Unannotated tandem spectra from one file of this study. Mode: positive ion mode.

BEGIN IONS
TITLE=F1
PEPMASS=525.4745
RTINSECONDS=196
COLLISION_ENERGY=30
59.0610 100
END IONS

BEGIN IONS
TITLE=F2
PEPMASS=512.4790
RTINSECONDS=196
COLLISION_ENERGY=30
436.3982 14
435.3941 78
171.1489 67
154.1225 100
137.0962 4
109.1017 8
69.0706 5
59.0611 5
END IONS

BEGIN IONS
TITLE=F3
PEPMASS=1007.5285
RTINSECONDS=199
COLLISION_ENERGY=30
523.2456 100
END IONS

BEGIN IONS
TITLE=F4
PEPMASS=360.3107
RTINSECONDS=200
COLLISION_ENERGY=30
330.3361 90
305.8793 80
216.7520 89
166.0760 100
163.1103 84
END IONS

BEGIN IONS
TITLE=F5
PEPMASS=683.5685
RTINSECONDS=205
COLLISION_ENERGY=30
59.0610 100
END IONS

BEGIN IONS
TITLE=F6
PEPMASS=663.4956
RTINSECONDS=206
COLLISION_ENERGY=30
663.4967 5
495.2639 5
366.2247 6
350.2300 9
318.2398 19
236.1042 8
222.1097 54
220.1304 100
210.1097 5
208.0941 14
206.1148 18
194.1148 11
180.0992 45
166.0837 7
151.0965 4
94.0267 10
81.0190 7
59.0611 5
END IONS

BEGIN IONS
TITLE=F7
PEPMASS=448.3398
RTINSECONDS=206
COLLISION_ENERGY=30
448.3394 11
320.2564 5
318.2402 13
302.2457 8
250.1775 5
234.1467 7
220.1308 100
166.0839 8
151.0966 5
108.0423 5
94.0269 21
81.0191 19
END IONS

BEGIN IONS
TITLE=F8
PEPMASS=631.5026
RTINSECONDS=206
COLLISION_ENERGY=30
631.5029 57
555.7652 5
334.2353 45
320.2554 10
318.2399 59
279.2043 6
264.1570 7
250.1413 100
248.1619 8
246.1461 6
236.1255 18
234.1465 7
222.1463 16
220.1308 96
208.1307 7
206.1152 40
194.1150 12
81.0191 12
END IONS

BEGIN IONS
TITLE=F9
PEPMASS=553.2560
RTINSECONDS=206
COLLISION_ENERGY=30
553.2557 100
419.1824 4
303.4896 2
138.3105 1
61.4719 4
END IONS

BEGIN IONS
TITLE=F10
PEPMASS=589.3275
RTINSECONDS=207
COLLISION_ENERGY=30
59.0610 100
END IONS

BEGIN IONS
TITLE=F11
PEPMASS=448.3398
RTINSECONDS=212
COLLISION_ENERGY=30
448.3401 16
418.3290 5
320.2556 10
318.2401 20
302.2454 8
250.1776 10
220.1307 22
206.1152 100
166.0838 23
151.0967 11
136.0731 5
108.0423 9
96.0060 4
94.0269 35
81.0192 19
END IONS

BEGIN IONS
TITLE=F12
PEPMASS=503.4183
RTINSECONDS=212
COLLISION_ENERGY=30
503.4181 100
471.3922 7
224.0889 4
222.1462 2
125.8572 1
125.8514 1
55.9362 1
55.9345 4
END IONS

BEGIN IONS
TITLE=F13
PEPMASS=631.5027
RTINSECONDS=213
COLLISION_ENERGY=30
631.5040 90
334.2346 56
320.2555 21
319.2459 4
318.2397 62
250.1411 67
248.1616 14
236.1255 38
234.1461 19
222.1461 8
220.1305 100
208.1304 9
206.1150 53
194.1149 14
94.0266 5
81.0189 9
END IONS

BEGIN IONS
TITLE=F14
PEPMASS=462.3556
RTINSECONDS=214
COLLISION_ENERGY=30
462.3542 31
320.2556 9
318.2401 15
248.1616 11
234.1459 4
220.1307 100
81.0190 5
END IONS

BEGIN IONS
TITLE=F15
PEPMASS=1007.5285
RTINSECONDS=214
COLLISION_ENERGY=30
523.2457 100
END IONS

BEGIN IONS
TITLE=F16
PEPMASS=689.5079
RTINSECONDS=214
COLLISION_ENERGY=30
689.5078 11
410.2510 85
338.2661 16
320.2556 100
304.2607 18
END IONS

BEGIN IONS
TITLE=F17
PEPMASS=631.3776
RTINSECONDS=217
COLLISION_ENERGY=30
220.1308 6
59.0611 100
END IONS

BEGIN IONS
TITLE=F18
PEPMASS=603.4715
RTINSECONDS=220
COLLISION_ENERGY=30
463.3486 4
336.2490 5
335.2298 6
334.2344 35
318.2396 16
308.2186 6
306.2033 40
290.2082 15
236.1253 100
222.1096 16
220.1304 38
206.1148 25
194.1148 23
164.0677 4
154.1224 5
94.0266 9
81.0703 4
81.0190 9
END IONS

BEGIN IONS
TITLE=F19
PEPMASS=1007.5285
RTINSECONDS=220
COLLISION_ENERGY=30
523.2457 100
END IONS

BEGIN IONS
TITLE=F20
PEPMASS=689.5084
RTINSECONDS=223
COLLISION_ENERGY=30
689.5067 8
410.2509 81
338.2663 18
320.2556 100
304.2608 10
END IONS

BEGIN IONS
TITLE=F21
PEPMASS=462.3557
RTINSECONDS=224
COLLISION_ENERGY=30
462.3551 43
324.6834 5
320.2559 8
318.2398 38
308.2195 7
300.3153 4
234.1467 9
220.1307 88
206.1150 100
194.1149 24
180.0990 6
166.1204 10
165.1127 6
164.1048 5
94.0267 11
83.9378 4
81.0191 28
END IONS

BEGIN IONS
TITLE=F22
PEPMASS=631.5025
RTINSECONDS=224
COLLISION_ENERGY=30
220.1307 6
59.0611 100
END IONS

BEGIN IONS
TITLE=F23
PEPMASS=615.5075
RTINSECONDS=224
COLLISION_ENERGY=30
615.5068 100
336.2503 1
334.2347 8
320.2554 1
318.2401 3
153.8728 1
130.1590 1
END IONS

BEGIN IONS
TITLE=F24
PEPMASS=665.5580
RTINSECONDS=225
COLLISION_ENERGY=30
59.0610 100
END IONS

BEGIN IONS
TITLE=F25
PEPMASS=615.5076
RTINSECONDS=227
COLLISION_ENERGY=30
615.5074 100
334.2350 8
320.2561 1
318.2405 3
153.8797 1
153.8731 1
END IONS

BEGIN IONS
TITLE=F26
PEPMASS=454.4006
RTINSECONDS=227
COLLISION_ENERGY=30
59.0610 100
END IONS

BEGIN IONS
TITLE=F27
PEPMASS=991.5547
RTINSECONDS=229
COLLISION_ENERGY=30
507.2716 100
END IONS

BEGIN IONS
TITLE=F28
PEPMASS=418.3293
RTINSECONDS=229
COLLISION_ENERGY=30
418.3288 58
302.2450 100
274.2138 12
END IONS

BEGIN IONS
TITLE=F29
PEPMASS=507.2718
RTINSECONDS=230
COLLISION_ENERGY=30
507.2716 100
359.1827 1
303.4942 2
126.8147 1
56.3626 4
END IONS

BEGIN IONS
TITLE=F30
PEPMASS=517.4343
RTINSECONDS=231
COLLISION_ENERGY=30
517.4338 100
485.4069 6
238.1048 27
236.1620 2
201.2044 2
200.2008 4
134.1049 1
133.1013 2
END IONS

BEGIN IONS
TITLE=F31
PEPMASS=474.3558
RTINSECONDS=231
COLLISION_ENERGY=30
474.3549 48
320.2192 11
318.2401 35
306.2034 8
302.2449 6
220.1309 22
206.1152 100
180.0993 9
166.0839 8
165.1124 5
151.0967 4
150.0887 6
108.0423 9
94.0268 29
81.0191 40
59.0611 9
END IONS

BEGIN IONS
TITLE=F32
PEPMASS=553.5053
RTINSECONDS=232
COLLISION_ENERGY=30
463.4260 5
182.1538 4
59.0610 100
END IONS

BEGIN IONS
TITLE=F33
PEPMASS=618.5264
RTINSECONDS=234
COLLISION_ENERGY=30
618.5257 100
610.4733 1
597.2296 1
583.2448 1
415.3252 1
357.0727 1
337.2542 7
336.2503 8
161.2072 1
120.0468 1
END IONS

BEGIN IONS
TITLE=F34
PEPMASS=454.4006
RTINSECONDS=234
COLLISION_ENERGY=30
59.0610 100
END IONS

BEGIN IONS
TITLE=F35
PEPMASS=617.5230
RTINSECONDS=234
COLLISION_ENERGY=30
617.5222 100
338.2665 1
336.2503 10
318.2392 1
222.1103 1
220.1307 1
194.1156 1
END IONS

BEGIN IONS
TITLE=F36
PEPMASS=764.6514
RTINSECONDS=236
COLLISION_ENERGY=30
433.3781 100
416.3511 8
172.1328 5
171.1489 80
154.1224 96
109.1014 12
67.0548 4
56.0501 5
END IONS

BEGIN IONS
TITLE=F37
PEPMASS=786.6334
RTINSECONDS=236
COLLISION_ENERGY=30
786.6328 25
489.3655 34
473.3698 4
461.3697 7
348.2504 100
320.2555 8
307.2351 10
293.2193 6
220.1305 61
210.1100 5
209.1258 4
206.1150 6
194.1150 16
191.1154 5
END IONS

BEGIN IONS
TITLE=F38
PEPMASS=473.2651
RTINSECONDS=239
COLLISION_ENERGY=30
59.0611 100
END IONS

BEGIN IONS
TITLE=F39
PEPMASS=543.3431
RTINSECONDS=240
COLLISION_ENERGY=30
59.0610 100
END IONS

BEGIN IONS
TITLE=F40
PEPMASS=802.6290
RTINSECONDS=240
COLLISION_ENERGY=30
802.6265 31
505.3618 28
461.3712 11
389.2408 19
364.2454 93
336.2505 10
318.2400 8
307.2351 17
263.1364 8
248.1255 45
234.1096 10
220.1305 100
210.1099 16
194.1150 26
191.1156 7
136.0369 7
122.0213 13
109.0137 12
END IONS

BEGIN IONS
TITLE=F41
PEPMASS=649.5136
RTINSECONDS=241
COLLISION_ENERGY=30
352.2456 10
336.2502 8
318.2398 24
236.1048 7
222.1461 7
220.1306 100
208.1307 6
206.1151 16
194.1150 100
81.0191 6
59.0611 7
END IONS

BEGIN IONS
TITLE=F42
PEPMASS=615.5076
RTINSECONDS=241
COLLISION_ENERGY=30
615.5066 100
523.4259 1
467.6573 1
428.0273 1
336.2515 1
334.2345 13
320.2557 2
318.2395 5
258.2746 1
194.1151 1
153.8735 1
80.9187 1
79.1020 1
59.0611 1
58.8934 1
END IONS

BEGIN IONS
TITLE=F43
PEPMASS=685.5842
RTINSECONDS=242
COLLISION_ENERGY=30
59.0610 100
END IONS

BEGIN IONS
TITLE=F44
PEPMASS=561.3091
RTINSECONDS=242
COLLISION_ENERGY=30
59.0611 100
END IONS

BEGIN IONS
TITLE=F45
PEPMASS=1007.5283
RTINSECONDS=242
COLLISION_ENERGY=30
523.2454 100
END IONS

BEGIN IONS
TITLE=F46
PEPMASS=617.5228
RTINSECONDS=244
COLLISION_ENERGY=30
617.5221 100
336.2504 6
334.2352 1
236.1255 1
END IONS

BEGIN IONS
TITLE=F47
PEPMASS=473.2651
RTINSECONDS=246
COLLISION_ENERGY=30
59.0610 100
END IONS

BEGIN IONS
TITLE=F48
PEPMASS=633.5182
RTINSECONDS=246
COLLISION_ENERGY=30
473.3701 5
337.2450 8
336.2502 38
320.2553 34
318.2397 36
224.1255 4
220.1305 75
206.1149 57
194.1149 100
165.1124 4
94.0267 6
81.0190 11
59.0610 10
END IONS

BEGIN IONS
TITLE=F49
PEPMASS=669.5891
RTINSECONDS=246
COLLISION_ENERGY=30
59.0610 100
END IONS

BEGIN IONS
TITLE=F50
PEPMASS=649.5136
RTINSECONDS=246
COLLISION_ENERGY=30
352.2450 9
336.2502 10
318.2399 24
220.1305 49
206.1150 43
194.1150 100
81.0191 5
59.0610 7
END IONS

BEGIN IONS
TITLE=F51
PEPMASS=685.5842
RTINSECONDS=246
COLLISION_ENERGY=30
59.0610 100
END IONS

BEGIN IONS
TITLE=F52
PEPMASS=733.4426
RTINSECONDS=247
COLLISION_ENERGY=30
733.4424 7
59.0611 100
END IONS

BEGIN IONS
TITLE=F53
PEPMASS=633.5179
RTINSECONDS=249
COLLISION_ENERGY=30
336.2504 29
320.2555 27
318.2399 28
222.1465 4
220.1305 67
206.1150 27
194.1150 100
81.0191 7
END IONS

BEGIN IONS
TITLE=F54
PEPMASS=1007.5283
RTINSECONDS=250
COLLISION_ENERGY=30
523.2456 100
END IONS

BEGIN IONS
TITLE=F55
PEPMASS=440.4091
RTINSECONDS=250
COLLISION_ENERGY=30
440.4088 12
422.3986 29
202.1799 6
184.1694 100
149.1324 4
83.0860 4
END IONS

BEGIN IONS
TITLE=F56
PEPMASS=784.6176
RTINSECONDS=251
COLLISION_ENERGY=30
784.6168 13
487.3500 18
346.2346 100
318.2398 13
300.2292 9
220.1305 13
206.1148 4
194.1149 5
END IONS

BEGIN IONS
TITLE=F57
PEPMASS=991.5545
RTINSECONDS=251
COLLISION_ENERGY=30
507.2719 100
END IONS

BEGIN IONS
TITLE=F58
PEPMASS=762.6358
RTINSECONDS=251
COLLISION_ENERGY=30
449.3730 90
171.1490 63
154.1225 100
109.1013 7
END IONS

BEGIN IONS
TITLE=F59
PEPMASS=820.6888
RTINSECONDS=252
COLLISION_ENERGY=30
449.3732 80
171.1490 29
154.1225 30
59.0610 100
END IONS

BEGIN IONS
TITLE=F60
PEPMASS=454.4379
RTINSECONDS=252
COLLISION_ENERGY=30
59.0610 100
END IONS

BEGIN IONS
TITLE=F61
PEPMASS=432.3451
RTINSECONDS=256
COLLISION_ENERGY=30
432.3442 77
302.2449 100
288.2293 4
274.2137 17
119.0855 6
END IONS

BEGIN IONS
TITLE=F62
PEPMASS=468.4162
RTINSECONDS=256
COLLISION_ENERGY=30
59.0610 100
END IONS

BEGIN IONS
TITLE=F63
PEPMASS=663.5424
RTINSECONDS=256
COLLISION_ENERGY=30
292.2266 7
59.0610 100
END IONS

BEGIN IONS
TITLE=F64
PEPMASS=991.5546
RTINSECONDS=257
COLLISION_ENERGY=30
507.2716 100
END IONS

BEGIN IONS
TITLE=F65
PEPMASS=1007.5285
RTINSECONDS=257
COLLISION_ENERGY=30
523.2454 100
END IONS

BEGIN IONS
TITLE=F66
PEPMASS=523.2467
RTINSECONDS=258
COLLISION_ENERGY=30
523.2456 100
427.8045 1
304.8687 1
275.7040 1
123.9034 1
59.0609 1
END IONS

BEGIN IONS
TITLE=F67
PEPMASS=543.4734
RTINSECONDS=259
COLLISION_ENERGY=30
59.0610 100
END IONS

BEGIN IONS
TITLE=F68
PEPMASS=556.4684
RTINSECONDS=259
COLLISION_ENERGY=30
59.0610 100
END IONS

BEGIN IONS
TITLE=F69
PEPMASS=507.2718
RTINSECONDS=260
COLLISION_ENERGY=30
507.2714 100
359.1821 1
126.8148 1
56.3626 4
END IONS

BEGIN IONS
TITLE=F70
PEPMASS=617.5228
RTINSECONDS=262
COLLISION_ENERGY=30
617.5226 100
338.2671 1
336.2502 19
319.2437 1
318.2398 2
END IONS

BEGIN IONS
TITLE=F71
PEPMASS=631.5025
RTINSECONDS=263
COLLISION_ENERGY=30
631.5007 24
463.3506 7
336.2501 12
334.2345 71
318.2397 23
236.1252 100
234.1468 4
222.1098 20
220.1305 35
206.1149 17
194.1149 16
180.0992 7
94.0266 9
81.0190 11
59.0610 6
END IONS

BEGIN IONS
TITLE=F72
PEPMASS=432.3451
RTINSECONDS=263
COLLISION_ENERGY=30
432.3445 92
302.2449 100
194.1540 5
END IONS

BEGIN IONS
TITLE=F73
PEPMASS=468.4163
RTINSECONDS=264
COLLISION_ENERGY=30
59.0610 100
END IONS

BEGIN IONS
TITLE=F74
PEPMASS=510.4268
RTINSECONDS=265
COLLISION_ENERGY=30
59.0610 100
END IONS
